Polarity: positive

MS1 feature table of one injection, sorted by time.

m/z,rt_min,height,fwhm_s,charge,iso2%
917.045,4.15,5.5e3,1,-,-
745.058,4.15,1.8e4,3,1,-
744.269,4.15,1.7e4,2,-,-
620.225,4.15,1.4e4,2,-,-
734.861,4.15,1.4e4,3,-,-
744.661,4.15,1.3e4,3,-,-
613.546,4.15,1.1e4,3,-,-
735.662,4.15,1.0e4,2,-,-
620.880,4.15,9.2e3,2,3,-
626.711,4.15,8.0e3,2,2,-
612.546,4.15,7.9e3,2,-,-
537.192,4.15,7.2e3,2,-,-
740.458,4.15,6.7e3,2,-,-
621.712,4.15,6.1e3,2,-,-
740.663,4.15,5.9e3,2,-,-
534.762,4.15,5.2e3,2,-,-
753.665,4.16,1.8e4,2,-,-
753.863,4.16,1.6e4,3,-,-
753.072,4.16,1.6e4,2,-,-
926.561,4.16,1.4e4,2,2,-
937.822,4.16,1.3e4,2,-,-
743.665,4.16,1.3e4,2,-,-
937.568,4.16,1.3e4,2,-,-
628.218,4.16,1.2e4,2,-,-
631.560,4.16,1.2e4,2,3,-
745.258,4.16,1.2e4,2,1,-
753.464,4.16,1.2e4,2,1,-
623.396,4.16,1.2e4,2,-,-
925.075,4.16,1.1e4,2,1,89
745.856,4.16,1.0e4,2,-,-
620.389,4.16,9.5e3,2,3,-
543.628,4.16,8.5e3,2,-,-
754.655,4.16,8.2e3,2,-,-
544.193,4.16,7.4e3,2,-,-
744.471,4.16,7.3e3,2,-,-
628.386,4.16,7.2e3,2,-,-
938.319,4.16,6.9e3,1,-,-
634.217,4.16,6.9e3,2,-,-
745.655,4.16,6.6e3,1,-,-
537.901,4.16,6.5e3,2,-,-
543.772,4.16,6.0e3,2,-,-
620.564,4.16,5.6e3,2,-,-
542.921,4.16,5.3e3,2,-,-
927.804,4.16,5.0e3,2,-,-
550.341,4.16,4.9e3,2,-,-
947.337,4.16,1.8e4,2,2,-
630.732,4.16,1.5e4,2,-,-
762.670,4.16,1.5e4,2,1,-
948.574,4.16,1.4e4,3,2,-
761.880,4.16,1.4e4,2,-,-
638.075,4.16,1.4e4,3,-,-
637.403,4.16,1.4e4,2,-,-
634.730,4.16,1.2e4,2,-,-
752.473,4.16,1.2e4,3,-,-
549.916,4.16,1.2e4,2,-,-
754.065,4.16,1.2e4,2,-,-
627.566,4.16,1.1e4,2,-,-
634.897,4.16,1.0e4,3,-,-
761.278,4.16,1.0e4,2,-,-
762.872,4.16,1.0e4,2,-,-
638.896,4.16,1.0e4,2,3,-
762.271,4.16,9.2e3,3,-,-
936.079,4.16,9.1e3,3,1,-
543.482,4.16,8.6e3,2,-,-
947.085,4.16,8.3e3,3,1,105
549.068,4.16,7.1e3,2,-,-
635.074,4.16,7.0e3,2,-,-
556.346,4.16,7.0e3,2,-,-
550.623,4.16,7.0e3,2,-,-
762.081,4.16,6.8e3,2,-,-
635.390,4.16,6.4e3,3,3,-
543.340,4.16,5.6e3,1,-,-
544.335,4.16,5.0e3,1,-,-
633.717,4.16,4.4e3,1,-,-
771.874,4.16,4.4e3,2,-,-
770.284,4.17,1.7e4,2,-,-
762.469,4.17,1.7e4,2,-,-
770.484,4.17,1.7e4,2,-,-
958.594,4.17,1.5e4,2,-,-
644.740,4.17,1.5e4,2,-,-
958.342,4.17,1.3e4,2,2,-
771.272,4.17,1.3e4,2,1,-
549.774,4.17,1.2e4,2,-,-
556.062,4.17,1.2e4,2,-,-
556.206,4.17,1.2e4,2,-,-
770.682,4.17,1.2e4,2,1,-
642.235,4.17,1.0e4,2,-,-
959.582,4.17,9.3e3,2,2,-
556.774,4.17,8.2e3,3,-,-
646.399,4.17,8.1e3,2,3,-
948.326,4.17,8.0e3,2,2,-
555.923,4.17,7.9e3,2,-,-
763.462,4.17,7.7e3,2,-,-
635.556,4.17,6.7e3,2,-,-
555.498,4.17,6.5e3,2,-,-
549.629,4.17,6.5e3,2,-,-
650.230,4.17,6.4e3,2,-,-
555.356,4.17,6.2e3,2,-,-
550.769,4.17,6.1e3,1,-,-
641.222,4.17,6.1e3,2,2,-
770.885,4.17,5.9e3,2,-,-
556.631,4.17,5.8e3,2,-,-
555.641,4.17,5.7e3,2,-,-
763.264,4.17,5.6e3,1,-,-
552.924,4.17,5.5e3,1,-,-
648.727,4.17,5.5e3,2,2,-
642.895,4.17,5.2e3,1,3,-
656.230,4.17,4.1e3,2,-,-
659.752,4.17,1.8e4,2,2,-
645.569,4.17,1.8e4,2,3,-
646.068,4.17,1.5e4,2,2,-
779.089,4.17,1.4e4,2,-,-
779.288,4.17,1.4e4,2,-,-
652.908,4.17,1.4e4,2,3,-
568.640,4.17,1.3e4,2,-,-
969.600,4.17,1.3e4,2,-,-
771.477,4.17,1.2e4,3,1,-
652.082,4.17,1.2e4,2,3,-
969.350,4.17,1.2e4,2,2,-
562.497,4.17,1.1e4,2,-,-
653.901,4.17,1.1e4,2,3,-
561.790,4.17,1.1e4,2,-,-
780.081,4.17,1.1e4,2,-,-
780.276,4.17,1.0e4,2,-,-
562.637,4.17,9.7e3,2,-,-
779.488,4.17,9.2e3,2,-,-
645.410,4.17,9.2e3,2,-,-
568.930,4.17,9.1e3,2,-,-
970.838,4.17,8.2e3,2,-,-
561.644,4.17,8.0e3,2,-,-
771.078,4.17,8.0e3,2,-,-
556.914,4.17,7.6e3,2,-,-
561.932,4.17,7.3e3,2,-,-
780.478,4.17,7.3e3,2,-,-
656.906,4.17,7.2e3,2,-,-
568.220,4.17,7.1e3,2,-,-
562.210,4.17,7.0e3,2,-,-
656.743,4.17,6.8e3,2,-,-
642.066,4.17,6.7e3,2,3,-
787.693,4.17,6.5e3,2,-,-
562.920,4.17,6.4e3,1,-,-
562.780,4.17,6.3e3,2,-,-
649.402,4.17,6.3e3,2,3,-
779.688,4.17,6.1e3,2,-,-
788.689,4.17,6.0e3,2,-,-
553.773,4.17,5.9e3,2,-,-
969.097,4.17,5.9e3,2,1,101
553.630,4.17,5.7e3,1,-,-
559.922,4.17,5.6e3,2,-,-
557.057,4.17,5.5e3,2,-,-
565.783,4.17,5.4e3,2,-,-
982.099,4.17,5.2e3,2,-,-
560.064,4.17,4.2e3,2,-,-
788.094,4.18,1.3e4,2,-,-
568.784,4.18,1.3e4,2,-,-
562.352,4.18,1.2e4,2,-,-
661.236,4.18,1.1e4,2,-,-
567.936,4.18,1.1e4,2,-,-
787.893,4.18,1.1e4,2,-,-
575.073,4.18,1.1e4,2,-,-
980.606,4.18,1.0e4,2,1,-
660.086,4.18,9.4e3,2,-,-
788.888,4.18,9.1e3,2,-,-
980.355,4.18,9.1e3,2,2,-
789.086,4.18,9.0e3,2,-,-
970.591,4.18,8.6e3,2,2,-
568.083,4.18,8.4e3,3,-,-
563.063,4.18,8.4e3,2,-,-
568.501,4.18,8.3e3,2,-,-
575.639,4.18,8.0e3,3,-,-
569.351,4.18,7.8e3,2,-,-
779.883,4.18,7.5e3,2,-,-
649.579,4.18,7.2e3,1,-,-
666.753,4.18,7.2e3,2,-,-
574.224,4.18,7.1e3,2,-,-
660.911,4.18,6.9e3,2,2,-
563.205,4.18,6.7e3,2,-,-
797.489,4.18,6.4e3,3,-,-
778.887,4.18,5.7e3,1,-,-
567.789,4.18,5.6e3,2,-,-
569.071,4.18,5.3e3,2,-,-
575.360,4.18,5.1e3,2,-,-
991.121,4.18,5.0e3,2,2,-
571.789,4.18,4.9e3,2,-,-
788.496,4.18,4.8e3,2,-,-
572.640,4.18,4.7e3,2,-,-
980.102,4.18,4.6e3,2,1,-
572.501,4.18,4.4e3,2,-,-
657.571,4.18,4.2e3,1,-,-
797.306,4.18,4.1e3,3,-,-
572.785,4.18,3.9e3,2,-,-
660.409,4.18,1.7e4,2,3,-
666.922,4.18,1.5e4,2,3,-
574.932,4.18,1.4e4,2,-,-
674.426,4.18,1.1e4,2,2,-
796.899,4.18,1.1e4,2,-,-
581.367,4.18,1.0e4,2,-,-
796.698,4.18,9.8e3,2,1,-
667.582,4.18,9.2e3,2,3,-
991.361,4.18,9.1e3,2,2,-
